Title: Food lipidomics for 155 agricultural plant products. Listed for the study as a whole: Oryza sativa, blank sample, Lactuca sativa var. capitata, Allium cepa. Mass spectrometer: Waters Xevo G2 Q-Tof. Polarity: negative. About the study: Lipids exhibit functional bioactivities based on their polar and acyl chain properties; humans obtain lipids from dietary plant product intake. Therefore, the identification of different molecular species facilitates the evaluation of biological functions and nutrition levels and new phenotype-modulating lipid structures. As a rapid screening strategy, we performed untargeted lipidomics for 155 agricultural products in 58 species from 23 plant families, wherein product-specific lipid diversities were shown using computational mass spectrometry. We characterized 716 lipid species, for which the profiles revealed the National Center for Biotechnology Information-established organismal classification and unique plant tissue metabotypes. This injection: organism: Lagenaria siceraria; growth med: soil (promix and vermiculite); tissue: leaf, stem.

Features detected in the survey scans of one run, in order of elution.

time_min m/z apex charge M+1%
12.64 320.722 7.5e2 - -
12.65 144.879 5.1e2 - -
12.66 322.714 3.4e2 - -
12.66 673.483 2.9e2 - -
12.66 123.056 2.2e2 - -
12.66 243.900 1.9e2 - -
12.67 696.471 4.1e2 - -
12.67 754.439 2.9e2 - -
12.68 694.454 4.0e2 - -
12.69 144.884 3.0e2 - -
12.69 697.486 2.8e2 - -
12.69 107.026 2.5e2 - -
12.70 672.470 4.0e2 - -
12.70 697.499 3.5e2 - -
12.70 299.203 2.3e2 - -
12.70 734.459 2.2e2 - -
12.71 694.466 3.0e2 - -
12.71 134.895 2.9e2 - -
12.72 221.842 4.3e2 - -
12.72 322.715 3.7e2 - -
12.72 101.933 2.0e2 - -
12.72 245.898 3.2e2 - -
12.72 150.062 3.6e2 - -
12.73 696.467 3.6e2 - -
12.73 146.878 2.6e2 - -
12.73 142.881 3.5e2 - -
12.74 231.931 4.4e2 - -
12.74 144.881 3.8e2 - -
12.74 257.818 3.1e2 - -
12.74 159.978 2.0e2 - -
12.75 692.450 2.7e2 - -
12.75 324.715 2.1e2 - -
12.75 243.897 4.7e2 - -
12.75 670.459 6.4e2 - -
12.75 100.934 5.8e2 - -
12.75 199.804 2.0e2 - -
12.75 137.008 1.9e2 - -
12.76 219.845 6.5e2 - -
12.76 195.814 3.3e2 - -
12.77 148.055 2.6e2 - -
12.77 160.841 3.5e2 - -
12.77 299.867 2.4e2 - -
12.78 197.808 5.1e2 - -
12.78 187.865 2.7e2 - -
12.78 255.823 2.5e2 - -
12.78 263.893 2.5e2 - -
12.78 160.845 2.3e2 - -
12.79 691.444 4.9e2 - -
12.79 695.470 7.0e2 - -
12.79 221.844 6.1e2 - -
12.79 257.821 3.7e2 - -
12.79 324.707 3.6e2 - -
12.79 320.718 3.5e2 - -
12.79 263.886 2.9e2 - -
12.80 121.041 2.4e2 - -
12.80 123.055 2.1e2 - -
12.80 123.061 3.1e2 - -
12.81 174.955 2.4e2 - -
12.82 136.054 2.2e2 - -
12.82 144.880 3.0e2 - -
12.83 124.052 2.2e2 - -
12.84 697.500 4.4e2 - -
12.84 320.721 3.0e2 - -
12.85 257.817 3.3e2 - -
12.85 324.718 2.7e2 - -
12.86 100.934 6.4e2 - -
12.86 106.042 2.4e2 - -
12.86 144.880 2.8e2 - -
12.86 696.470 2.5e2 - -
12.87 187.859 3.9e2 - -
12.87 107.026 2.3e2 - -
12.88 158.973 3.9e2 - -
12.89 320.717 6.4e2 - -
12.89 322.716 4.1e2 - -
12.89 692.444 2.6e2 - -
12.89 189.861 2.5e2 - -
12.89 218.875 2.2e2 - -
12.89 664.896 2.2e2 - -
12.90 137.011 2.6e2 - -
12.90 243.901 1.9e2 - -
12.91 672.476 3.6e2 1 42
12.91 144.885 2.1e2 - -
12.91 169.879 3.8e2 - -
12.91 182.840 3.3e2 - -
12.91 106.043 2.7e2 - -
12.92 188.972 2.6e2 - -
12.92 134.034 1.9e2 - -
12.92 144.881 2.3e2 - -
12.93 158.976 3.5e2 - -
12.93 263.890 1.9e2 - -
12.94 160.844 4.2e2 - -
12.94 261.894 2.6e2 - -
12.94 130.967 1.9e2 - -
12.95 322.716 6.4e2 - -
12.95 318.718 3.7e2 - -
12.96 137.037 3.0e2 - -
12.96 695.468 3.7e2 - -
12.96 221.843 3.0e2 - -
12.98 160.839 2.3e2 - -
12.99 671.472 5.7e2 - -
12.99 136.053 3.4e2 - -
12.99 162.837 3.8e2 - -
13.00 146.965 5.6e2 - -
13.00 174.958 3.9e2 - -
13.00 670.461 3.3e2 - -
13.01 106.039 2.9e2 - -
13.02 162.840 5.3e2 - -
13.02 144.881 3.7e2 - -
13.02 320.717 3.2e2 - -
13.02 304.919 2.8e2 - -
13.03 219.847 5.4e2 - -
13.03 107.026 1.9e2 - -
13.04 221.838 2.0e2 - -
13.04 320.723 5.8e2 - -
13.04 261.896 2.8e2 - -
13.06 221.843 4.0e2 - -
13.06 691.445 2.6e2 - -
13.06 322.719 4.0e2 - -
13.06 106.044 3.5e2 - -
13.07 189.861 2.6e2 - -
13.07 670.460 2.4e2 - -
13.07 174.953 4.4e2 - -
13.07 141.872 2.0e2 - -
13.08 187.860 4.1e2 - -
13.08 160.840 2.1e2 - -
13.09 320.716 2.9e2 - -
13.09 182.045 2.0e2 - -
13.09 144.880 2.7e2 - -
13.09 137.010 2.5e2 - -
13.11 221.844 4.2e2 - -
13.11 671.470 2.0e2 - -
13.11 255.830 1.9e2 - -
13.11 174.957 6.3e2 - -
13.11 669.429 2.3e2 - -
13.11 320.720 4.9e2 - -
13.11 221.839 2.6e2 - -
13.12 141.869 2.2e2 - -
13.12 180.843 7.0e2 - -
13.12 819.528 3.2e2 - -
13.13 188.974 2.2e2 - -
13.13 106.040 3.2e2 - -
13.14 221.852 2.7e2 - -
13.14 324.713 2.1e2 - -
13.14 136.054 2.1e2 - -
13.15 160.843 5.5e2 - -
13.15 197.810 2.9e2 - -
13.15 121.040 2.7e2 - -
13.15 144.882 3.7e2 - -
13.15 320.714 2.8e2 - -
13.16 221.845 3.8e2 - -
13.16 671.457 3.2e2 - -
13.16 134.033 1.9e2 - -
13.17 322.714 2.8e2 - -
13.17 182.921 2.6e2 - -
13.18 669.469 4.4e2 - -
13.19 219.845 6.5e2 - -
13.19 174.958 4.5e2 - -
13.19 214.886 2.7e2 - -
13.19 210.945 2.3e2 - -
13.20 261.902 2.0e2 - -
13.20 146.966 3.6e2 - -
13.21 144.885 5.0e2 - -
13.21 322.714 3.5e2 - -
13.21 189.855 2.7e2 - -
13.21 132.868 2.5e2 - -
13.21 318.721 2.2e2 - -
13.22 180.920 3.6e2 - -
13.22 146.971 3.0e2 - -
13.22 143.867 2.0e2 - -
13.22 107.023 4.0e2 - -
13.22 197.811 2.8e2 - -
13.23 243.899 3.8e2 - -
13.23 162.841 3.2e2 - -
13.23 320.722 2.8e2 - -
13.23 221.843 3.4e2 - -
13.24 134.867 4.7e2 - -
13.24 123.059 2.2e2 - -
13.24 322.720 4.5e2 - -
13.24 144.879 3.2e2 - -
13.24 195.812 2.9e2 - -
13.24 257.821 2.5e2 - -
13.24 189.861 2.3e2 - -
13.25 160.841 5.3e2 - -
13.25 669.460 3.5e2 - -
13.25 255.822 3.1e2 - -
13.25 180.928 2.8e2 - -
13.25 174.954 2.6e2 - -
13.25 134.033 2.0e2 - -
13.26 180.839 5.7e2 - -
13.26 210.950 5.1e2 - -
13.26 146.964 2.3e2 - -
13.26 136.866 2.3e2 - -
13.26 182.919 2.2e2 - -
13.26 189.857 3.3e2 - -
13.26 182.837 2.1e2 - -
13.27 136.052 3.3e2 - -
13.27 146.968 2.7e2 - -
13.27 303.942 1.9e2 - -
13.27 121.042 2.7e2 - -
13.28 174.957 5.4e2 - -
13.29 168.886 2.4e2 - -
13.29 180.842 3.8e2 - -
13.30 160.842 3.8e2 - -
13.30 669.442 2.1e2 - -
13.30 146.964 3.1e2 - -
13.30 123.056 2.2e2 - -
13.31 130.040 3.1e2 - -
13.31 141.870 2.8e2 - -
13.31 197.809 5.2e2 - -
13.32 146.967 2.3e2 - -
13.32 199.806 2.0e2 - -
13.33 187.862 4.5e2 - -
13.33 189.859 2.0e2 - -
13.34 121.038 4.0e2 - -
13.34 195.810 3.4e2 - -
13.34 174.954 2.0e2 - -
13.34 132.864 4.4e2 - -
13.34 206.973 3.4e2 - -
13.36 134.866 6.2e2 - -
13.36 187.862 5.1e2 - -
13.36 322.722 3.3e2 - -
13.37 162.840 4.0e2 - -
13.37 216.882 2.6e2 - -
13.37 166.908 2.1e2 - -
13.38 210.950 3.0e2 - -
13.38 255.823 3.0e2 - -
13.38 341.046 1.9e2 - -
13.39 120.052 3.3e2 - -
13.40 136.863 3.0e2 - -
13.40 107.025 2.7e2 - -
13.41 197.808 4.8e2 - -
13.41 137.008 2.9e2 - -
13.41 257.819 2.6e2 - -
13.41 132.868 5.6e2 - -
13.41 182.922 3.4e2 - -
13.41 137.011 3.1e2 - -
13.42 322.714 2.8e2 - -
13.42 669.454 2.6e2 - -
13.42 121.037 1.9e2 - -
13.42 670.449 2.1e2 - -
13.43 180.923 6.0e2 - -
13.43 178.977 3.2e2 - -
13.43 256.959 3.0e2 - -
13.43 222.835 2.8e2 - -
13.43 144.883 2.7e2 - -
13.43 276.738 2.2e2 - -
13.43 162.841 2.4e2 - -
13.43 243.898 2.0e2 - -
13.44 195.811 4.6e2 - -
13.44 180.926 4.4e2 - -
13.44 221.841 4.2e2 - -
13.44 142.878 2.6e2 - -
13.45 180.839 6.0e2 - -
13.45 255.820 3.4e2 - -
13.45 160.843 3.2e2 - -
13.45 136.052 3.1e2 - -
13.45 189.861 2.8e2 - -
13.47 146.965 2.8e2 - -
13.47 144.880 2.7e2 - -
13.47 107.022 2.4e2 - -
13.47 206.972 4.4e2 - -
13.47 199.802 3.2e2 - -
13.48 219.845 7.5e2 - -
13.48 110.034 2.4e2 - -
13.49 159.883 2.9e2 - -
13.49 234.762 2.2e2 - -
13.50 187.859 2.8e2 - -
13.50 137.006 4.8e2 - -
13.50 145.933 1.9e2 - -
13.51 180.922 5.7e2 - -
13.51 142.887 3.0e2 - -
13.51 199.807 2.9e2 - -
13.51 322.714 2.7e2 - -
13.51 182.956 2.4e2 - -
13.53 219.842 6.8e2 - -
13.53 255.819 2.7e2 - -
13.53 168.885 2.0e2 - -
13.53 210.949 3.2e2 - -
13.54 144.879 2.9e2 - -
13.54 174.958 2.7e2 - -
13.55 205.839 2.5e2 - -
13.55 180.924 4.3e2 - -
13.55 256.959 2.4e2 - -
13.56 182.922 5.5e2 - -
13.56 243.902 3.5e2 - -
13.56 136.859 2.6e2 - -
13.56 278.739 2.6e2 - -
13.57 178.978 2.4e2 - -
13.57 257.825 2.3e2 - -
13.57 274.743 2.0e2 - -
13.58 221.843 5.0e2 - -
13.58 187.860 4.2e2 - -
13.58 160.841 3.1e2 - -
13.58 210.947 2.8e2 - -
13.59 162.837 3.4e2 - -
13.59 189.855 2.0e2 - -
13.59 299.867 2.0e2 - -
13.60 255.824 3.7e2 - -
13.60 197.807 5.4e2 - -
13.60 320.718 4.0e2 - -
13.60 146.965 2.2e2 - -
13.61 322.722 2.9e2 - -
13.61 199.805 2.4e2 - -
13.61 178.978 2.7e2 - -
13.62 162.842 2.7e2 - -
13.62 125.874 2.2e2 - -
13.62 136.861 4.8e2 - -
13.63 210.951 3.4e2 - -
13.63 182.921 4.0e2 - -
13.63 322.711 3.5e2 - -
13.64 197.812 4.5e2 - -
13.64 180.920 4.2e2 - -
13.64 143.867 1.9e2 - -
13.65 132.866 4.6e2 - -
13.65 255.817 2.8e2 - -
13.66 106.042 5.5e2 - -
13.66 178.981 2.6e2 - -
13.66 187.858 4.8e2 - -
13.66 142.884 2.1e2 - -
13.67 278.740 2.7e2 - -
13.67 107.024 2.0e2 - -
13.68 178.978 3.1e2 - -
13.68 168.885 2.3e2 - -
13.68 206.968 2.2e2 - -
13.69 174.957 2.1e2 - -
13.69 160.845 3.2e2 - -
13.69 234.762 2.0e2 - -
13.70 180.839 7.4e2 - -
13.70 134.865 5.7e2 - -
13.70 187.863 4.1e2 - -
13.70 221.841 4.3e2 - -
13.70 121.039 3.4e2 - -
13.71 256.948 5.6e2 - -
13.72 199.803 2.4e2 - -
13.73 257.817 2.0e2 - -
13.73 137.010 2.8e2 - -
13.74 322.717 4.8e2 - -
13.75 197.808 5.8e2 - -
13.75 210.951 3.3e2 - -
13.75 303.932 2.4e2 - -
13.75 141.864 2.2e2 - -
13.76 257.821 2.3e2 - -
13.77 219.846 5.4e2 - -
13.77 221.845 4.7e2 - -
13.77 195.811 6.1e2 - -
13.78 261.889 2.2e2 - -
13.78 243.899 3.9e2 - -
13.79 162.840 4.4e2 - -
13.79 187.862 3.6e2 - -
13.79 320.718 3.3e2 - -
13.79 263.888 2.4e2 - -
13.79 132.866 3.1e2 - -
13.79 168.887 2.4e2 - -
13.79 146.967 2.1e2 - -
13.81 160.841 4.8e2 - -
13.81 232.766 2.3e2 - -
13.81 243.902 4.1e2 - -
13.81 180.924 4.0e2 - -
13.81 257.816 2.1e2 - -
13.81 106.042 2.1e2 - -
13.82 176.845 6.0e2 - -
13.82 278.744 2.8e2 - -
13.82 144.878 2.2e2 - -
13.82 122.040 1.9e2 - -
13.82 341.049 2.5e2 - -
13.82 100.934 2.1e2 - -
13.83 322.716 3.0e2 - -
13.83 261.893 4.2e2 - -
13.84 134.865 3.8e2 - -
13.84 132.869 3.8e2 - -
13.85 195.810 3.8e2 - -
13.85 214.883 2.7e2 - -
13.85 158.974 2.4e2 - -
13.85 261.889 1.9e2 - -
13.86 106.040 3.0e2 - -
13.86 168.891 2.4e2 - -
13.86 257.822 4.5e2 - -
13.86 141.867 3.6e2 - -
13.88 219.844 5.6e2 - -
13.88 180.921 3.2e2 - -
13.89 257.825 3.2e2 - -
13.89 243.901 3.5e2 - -
13.89 322.722 2.6e2 - -
13.90 100.934 3.0e2 - -
13.90 324.712 2.2e2 - -
13.90 206.969 1.9e2 - -
13.90 219.849 7.3e2 - -
13.90 210.950 3.2e2 - -
13.91 182.922 3.6e2 - -
13.91 261.897 2.4e2 - -
13.91 195.813 5.1e2 - -
13.91 121.043 4.1e2 - -
13.92 187.862 2.2e2 - -
13.92 252.996 2.5e2 - -
13.92 243.905 4.1e2 - -
13.92 142.883 2.2e2 - -
13.92 160.837 2.1e2 - -
13.93 221.844 5.7e2 - -
13.94 257.820 3.6e2 - -
13.94 320.722 3.2e2 - -
